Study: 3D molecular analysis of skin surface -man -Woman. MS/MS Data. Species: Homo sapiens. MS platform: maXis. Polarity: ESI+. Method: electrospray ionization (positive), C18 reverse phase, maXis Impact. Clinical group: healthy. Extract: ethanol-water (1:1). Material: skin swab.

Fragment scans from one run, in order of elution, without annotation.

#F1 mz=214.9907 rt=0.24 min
110.0737, 256
111.0717, 333
112.9226, 326
116.0419, 318
125.9863, 442
128.8257, 302
129.9757, 302
132.8980, 233
136.1012, 520
140.9112, 279
170.0756, 403
170.9270, 271
170.9894, 380
188.0864, 209
193.0059, 318
194.9987, 380
195.9725, 349
198.9371, 1000
200.0213, 287
204.0091, 349
205.0792, 140
213.0944, 388

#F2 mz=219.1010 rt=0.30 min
96.0170, 796
98.9746, 462
110.9776, 1000
115.0859, 409
116.9958, 570
117.0733, 505
118.0874, 559
124.9861, 398
130.0476, 957
132.1043, 591
136.9267, 484
140.9894, 462
143.0835, 430
147.0283, 548
156.0293, 409
157.0433, 516
159.0037, 559
168.1058, 430
176.1132, 409
191.0456, 452
192.0426, 527
200.0385, 538
200.0666, 581
201.0330, 559
201.0509, 709
202.0710, 613
203.0511, 505
203.0849, 484
203.0957, 570
212.0425, 548
217.0738, 419
217.1091, 850
219.1010, 538

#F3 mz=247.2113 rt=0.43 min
110.0238, 507
118.0823, 557
130.0486, 684
140.9494, 443
141.0959, 456
152.0287, 380
183.1177, 519
185.1185, 127
189.0980, 380
201.1181, 544
204.9629, 393
209.1492, 595
214.9415, 152
231.2110, 532
232.7962, 203
237.0754, 595
245.1318, 1000
245.1534, 697
245.1865, 393

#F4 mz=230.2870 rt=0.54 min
107.0820, 372
114.9430, 248
116.0637, 310
129.9556, 372
135.9437, 341
141.9576, 310
158.9612, 318
161.9634, 318
169.0439, 380
183.1501, 256
186.9538, 380
188.0023, 512
189.0159, 349
191.9684, 318
191.9877, 225
196.9660, 248
205.9784, 271
211.0211, 481
221.0259, 85
228.1154, 1000
228.2583, 279

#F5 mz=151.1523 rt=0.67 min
100.9911, 424
125.0569, 1000
135.1022, 587
149.0519, 435

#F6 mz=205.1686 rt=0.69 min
109.0686, 77
110.0984, 48
112.9922, 51
114.9680, 51
115.0405, 51
116.0565, 57
117.0577, 55
118.0638, 218
130.0592, 48
132.0784, 179
132.8701, 77
133.0789, 58
141.9568, 26
142.0668, 69
143.0733, 52
144.0773, 110
145.0652, 50
146.0577, 65
147.0662, 66
159.0983, 50
163.9437, 74
172.0234, 43
186.9141, 50
186.9525, 70
188.0690, 1000
188.1349, 32
189.0449, 48
189.0748, 276
190.0797, 58
190.2287, 22

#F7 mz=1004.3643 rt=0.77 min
536.9396, 343
695.0188, 390
740.1418, 229
776.0430, 476
777.4350, 324
798.3527, 105
843.4120, 371
887.8633, 295
943.9969, 657
944.0499, 1000
944.9576, 286
945.0127, 381

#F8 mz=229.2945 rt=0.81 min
104.9812, 197
110.9729, 279
118.0912, 292
128.9539, 211
151.0382, 1000
165.0054, 279
167.1699, 204
175.1565, 163
183.1052, 286
186.9577, 279
198.1312, 326
198.1648, 184
203.1738, 231
211.1674, 299
227.1970, 265

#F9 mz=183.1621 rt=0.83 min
97.9664, 262
99.9697, 304
102.9885, 256
114.9530, 184
119.0467, 161
125.1056, 244
133.0651, 113
136.0821, 351
139.0743, 321
140.0028, 274
141.9572, 1000
147.0854, 262
149.1293, 167
153.0304, 339
153.0551, 208
155.0730, 262
159.9654, 321
165.0590, 309
165.0912, 274
167.1048, 250
170.0534, 226
181.0009, 179
181.0825, 208

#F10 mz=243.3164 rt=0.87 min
125.0588, 270
149.0733, 57
162.1117, 390
181.0864, 326
183.1002, 1000
195.9772, 227
197.0707, 340
199.1124, 333
201.2183, 43
227.0137, 227

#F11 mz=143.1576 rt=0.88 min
97.0703, 356
98.0668, 490
121.9628, 336
123.9657, 394
125.0959, 1000
141.0879, 394

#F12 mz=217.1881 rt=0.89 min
98.9556, 750
100.9909, 961
125.0588, 596
151.1555, 865
170.9731, 769
174.9825, 558
199.0956, 808
215.0247, 827
215.0583, 1000
215.0830, 635
215.1356, 731

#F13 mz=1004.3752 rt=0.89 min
124.1636, 52
126.0287, 385
183.1013, 500
251.9235, 521
576.8575, 271
592.1899, 292
641.9374, 344
750.7622, 302
765.4953, 125
771.9173, 510
784.9310, 292
810.3554, 406
838.4653, 500
868.5316, 479
922.8694, 240
929.8770, 469
942.8835, 177
943.9999, 1000
944.1182, 240
945.0294, 219
947.4045, 260
948.3970, 125
949.2674, 94
956.9343, 229

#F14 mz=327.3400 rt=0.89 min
118.9468, 331
131.0367, 407
155.0506, 352
185.8816, 41
197.8929, 290
215.0568, 276
234.9858, 124
262.8701, 290
279.2259, 283
285.2724, 1000
286.2692, 310
325.2054, 166

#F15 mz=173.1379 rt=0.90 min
116.0820, 603
120.1083, 685
125.0964, 411
128.9900, 493
131.0365, 753
131.9973, 329
152.9514, 685
158.0630, 425
158.1131, 397
161.0264, 713
171.1030, 1000

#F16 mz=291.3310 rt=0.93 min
120.9056, 704
122.0944, 578
142.9373, 225
160.1295, 1000
174.9927, 620
199.0560, 535
221.0448, 183
223.1027, 563
235.0464, 676
245.0598, 507
251.0962, 451
273.2169, 732
274.9788, 605

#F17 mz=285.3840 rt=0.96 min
97.9091, 430
111.0418, 538
124.9674, 183
126.0240, 419
135.1110, 387
139.1069, 398
142.1083, 258
153.0966, 602
155.0281, 591
167.0023, 505
183.0113, 376
209.1891, 484
217.0279, 484
224.7913, 344
239.0047, 452
243.2338, 1000
257.2541, 419
265.1396, 484
275.2562, 355
278.8200, 495
281.7918, 484
283.1764, 237
283.2668, 290

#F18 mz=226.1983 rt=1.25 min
115.9435, 603
145.9294, 578
148.0043, 398
159.9607, 325
167.0183, 325
167.0672, 337
179.0529, 530
183.9606, 542
184.9877, 518
185.1555, 422
185.8927, 482
187.9222, 386
207.0467, 1000
224.2043, 566

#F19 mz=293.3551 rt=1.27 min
142.1232, 481
145.0154, 671
160.1301, 468
170.9865, 494
198.9275, 443
199.0538, 494
203.9773, 443
204.0057, 481
208.8172, 468
224.0107, 418
227.0169, 443
273.2231, 393
275.2167, 607
277.1049, 1000
291.1208, 456
291.2358, 506

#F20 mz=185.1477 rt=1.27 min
125.9846, 177
128.9795, 188
141.9589, 206
142.9549, 131
145.0537, 216
145.9310, 163
147.8084, 57
155.1131, 170
159.9658, 124
161.9045, 96
164.9878, 170
165.0900, 160
170.0589, 35
174.8434, 57
183.0616, 131
183.0969, 1000

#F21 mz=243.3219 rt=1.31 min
129.1063, 417
148.0070, 556
180.9987, 463
182.0497, 519
183.0960, 1000
200.0604, 435
224.2047, 454
241.2131, 287

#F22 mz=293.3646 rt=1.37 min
139.0446, 593
151.1171, 944
160.1328, 648
160.1624, 852
161.1410, 907
174.9991, 741
183.0819, 796
183.0984, 926
233.0746, 926
240.9043, 1000
249.0486, 796
253.1445, 944

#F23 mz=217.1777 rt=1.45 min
157.1325, 1000
167.1038, 685
176.9342, 481
183.1014, 963
201.0020, 815
214.9848, 629
215.2037, 1000

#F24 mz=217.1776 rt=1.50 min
134.9877, 397
175.9910, 132
181.1201, 441
181.9969, 794
196.0874, 1000
199.0972, 720
202.1213, 603
205.2224, 132
213.0901, 794
214.1663, 618

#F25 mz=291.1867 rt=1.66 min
89.0352, 238
123.0410, 249
133.0606, 286
133.0973, 135
139.0372, 768
140.0416, 238
141.9924, 341
142.1228, 303
143.8480, 205
144.1130, 168
147.0421, 260
151.0382, 205
158.1110, 168
160.0561, 216
160.1335, 1000
161.0590, 200
165.0515, 400
169.0481, 286
195.0259, 211
203.1029, 276
203.9631, 184
207.0661, 243
225.0366, 195
230.0705, 286
230.9859, 184
231.0676, 205
233.1169, 124
235.1265, 151
238.0771, 249
241.0122, 222
246.1521, 168
252.0280, 173
255.0953, 195
273.2141, 238
289.1487, 281
289.2164, 184

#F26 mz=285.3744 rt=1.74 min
123.1173, 754
144.1060, 520
147.9884, 65
150.9357, 585
163.1474, 480
170.2042, 844
193.8413, 754
193.9023, 130
201.1821, 636
207.2103, 520
219.2122, 377
223.1007, 688
243.2295, 507
283.1453, 1000
283.2411, 78

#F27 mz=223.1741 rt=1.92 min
93.9106, 439
139.0767, 667
140.8871, 789
141.9591, 579
141.9781, 684
142.9543, 842
143.0614, 895
153.9920, 421
161.9725, 719
164.0737, 684
165.0846, 842
169.0532, 930
173.0140, 1000
174.0416, 1000
175.0537, 860
179.0359, 737
179.1104, 842
182.1136, 667
182.9551, 912
183.0063, 561
184.9577, 439
204.9532, 667
205.0928, 667
207.1039, 667
207.1355, 877
221.0814, 561
221.2317, 754

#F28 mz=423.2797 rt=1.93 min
123.0410, 653
127.9077, 282
139.0421, 314
139.9957, 137
147.0420, 226
194.8869, 387
220.1409, 323
223.0914, 645
258.9586, 347
260.2185, 371
261.2082, 153
280.3378, 145
281.0679, 323
291.0832, 1000
292.0897, 242
347.1265, 306
360.9608, 234
365.3141, 266
380.2164, 234
403.0952, 202
408.2245, 347

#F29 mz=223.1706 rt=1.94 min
74.8799, 566
76.0485, 233
114.9935, 717
123.9065, 617
131.0003, 717
140.9981, 566
141.9566, 500
145.0939, 500
146.0422, 733
155.1200, 533
156.9793, 767
159.0505, 1000
159.9653, 467
160.9685, 783
161.0948, 667
163.0479, 850
164.0863, 617
172.0546, 750
177.0682, 700
179.0038, 617
181.0891, 517
182.9630, 500
183.1192, 867
185.0137, 333
187.9219, 517
204.0595, 817
205.0784, 633
206.0741, 583
207.0866, 700
221.0228, 667
221.0836, 367

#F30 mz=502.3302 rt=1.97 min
139.0342, 1000
182.0461, 719
184.1599, 544
225.0330, 597
253.0298, 614
271.0892, 561
287.9514, 509
294.0923, 210
299.0785, 772
303.1184, 579
324.1831, 649
407.8579, 579
415.2657, 561
451.2223, 982
459.9677, 684
469.9826, 439
471.1351, 597
489.9527, 474
499.8733, 351

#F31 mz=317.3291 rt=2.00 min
115.0425, 854
116.9864, 1000
140.9153, 468
150.0613, 581
170.0480, 581
204.8646, 709
209.0786, 709
216.1185, 694
225.1078, 484
229.0148, 613
231.0672, 629
231.0883, 919
252.7262, 451
257.2670, 210
263.0862, 419
263.1668, 210
315.2279, 726

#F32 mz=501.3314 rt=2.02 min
151.0354, 1000
153.0523, 821
213.1145, 447
226.9295, 643
246.1140, 625
272.8415, 357
281.1374, 911
284.1584, 571
299.1404, 536
309.1136, 643
319.2113, 697
341.0207, 679
343.1996, 518
344.1218, 357
350.9811, 625
357.4226, 482
359.2419, 714
365.0167, 697
386.3983, 679
390.3788, 161
429.0890, 750
435.0494, 357
443.0927, 750
465.0474, 714
495.7530, 536
499.1216, 518

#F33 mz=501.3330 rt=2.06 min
114.0691, 417
122.0330, 633
182.0919, 633
206.0568, 700
216.0265, 533
245.1037, 933
257.0531, 350
271.1319, 1000
278.0498, 767
281.0875, 467
296.1812, 917
299.1578, 783
315.1324, 700
321.9727, 483
331.0843, 450
347.0703, 433
363.9836, 233
370.1942, 417
413.2448, 517
414.2608, 617
481.0434, 850
487.1555, 533
488.0332, 333
494.8586, 283
494.9250, 550
495.7134, 250
499.0818, 300

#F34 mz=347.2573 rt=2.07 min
110.0344, 138
111.0418, 177
122.0330, 166
125.0563, 297
127.1614, 120
135.0417, 177
135.1157, 159
139.0436, 127
140.0497, 141
153.0499, 117
153.0672, 131
154.0604, 435
170.0531, 145
174.8876, 39
183.0679, 92
185.0805, 1000
186.0904, 53
187.0879, 145
193.0464, 78
224.1444, 170
243.1666, 145
259.0638, 187
291.6847, 127
299.0717, 117
301.9175, 120
345.1638, 261
345.3523, 127

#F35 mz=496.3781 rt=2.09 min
125.0585, 270
125.1542, 109
182.0218, 202
185.0810, 1000
209.0822, 197
222.0873, 166
235.0890, 145
237.0764, 249
243.0732, 244
255.0372, 212
261.0884, 218
279.1454, 207
281.1271, 104
295.1235, 202
296.1088, 181
299.1057, 207
311.1111, 176
317.1153, 275
347.0216, 176
365.1875, 166
381.1276, 93
389.2587, 187
436.0291, 166
437.7302, 104
442.7907, 145

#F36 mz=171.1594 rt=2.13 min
100.9927, 319
110.9754, 660
112.0062, 425
123.0814, 500
124.9695, 436
125.0607, 724
125.0985, 404
127.0738, 383
132.0062, 500
137.0957, 319
137.9568, 234
141.0536, 553
141.0923, 436
143.0990, 245
149.9416, 425
151.0768, 351
153.0078, 575
153.9570, 128
154.9687, 638
155.0676, 415
155.1072, 138
169.0480, 1000
169.0812, 511

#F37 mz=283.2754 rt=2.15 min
95.0806, 703
95.1252, 203
144.1889, 1000
153.1236, 578
182.0701, 562
190.9616, 578
191.0358, 687
193.0461, 250
195.1003, 469
197.0787, 547
202.1306, 781
217.0892, 828
220.2111, 609
223.0937, 750
253.0802, 531
259.0730, 469
265.1198, 547
265.1457, 515
281.0971, 703
281.1361, 812

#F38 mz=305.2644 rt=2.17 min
94.0376, 207
95.0107, 386
98.9711, 255
109.9414, 290
122.0372, 365
124.0369, 400
135.0414, 310
137.0583, 1000
138.0625, 558
147.0415, 317
152.0592, 241
154.0211, 255
165.0534, 262
165.0789, 276
183.0676, 352
185.0708, 290
207.0346, 283
211.0365, 221
222.9688, 345
223.0491, 131
226.0788, 379
227.0822, 317
238.0670, 193
241.0885, 331
251.0424, 262
259.0602, 290
267.1552, 200
268.0670, 386
268.1481, 62
270.9152, 414
274.1049, 131
285.2997, 317
287.9207, 90

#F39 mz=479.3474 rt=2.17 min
125.0607, 339
133.0486, 523
136.0446, 404
137.0607, 404
151.0401, 550
154.0533, 395
155.1369, 367
169.0553, 330
183.0622, 367
184.0678, 404
194.0579, 954
195.0641, 596
197.0780, 440
207.2665, 376
209.0799, 1000
210.0844, 881
217.1331, 468
227.0916, 395
228.0969, 459
233.0826, 486
235.0829, 395
251.1087, 605
256.0073, 339
263.0899, 761
263.1180, 339
264.0937, 431
281.1006, 413
282.1089, 495
297.1335, 422
311.1002, 312
311.1599, 431
317.1168, 413
351.0888, 440
365.1228, 395
395.1146, 431
432.1194, 440

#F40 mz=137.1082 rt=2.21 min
77.8793, 862
93.0674, 901
94.0375, 823
95.0397, 804
106.0660, 1000
120.0410, 941
135.0805, 588
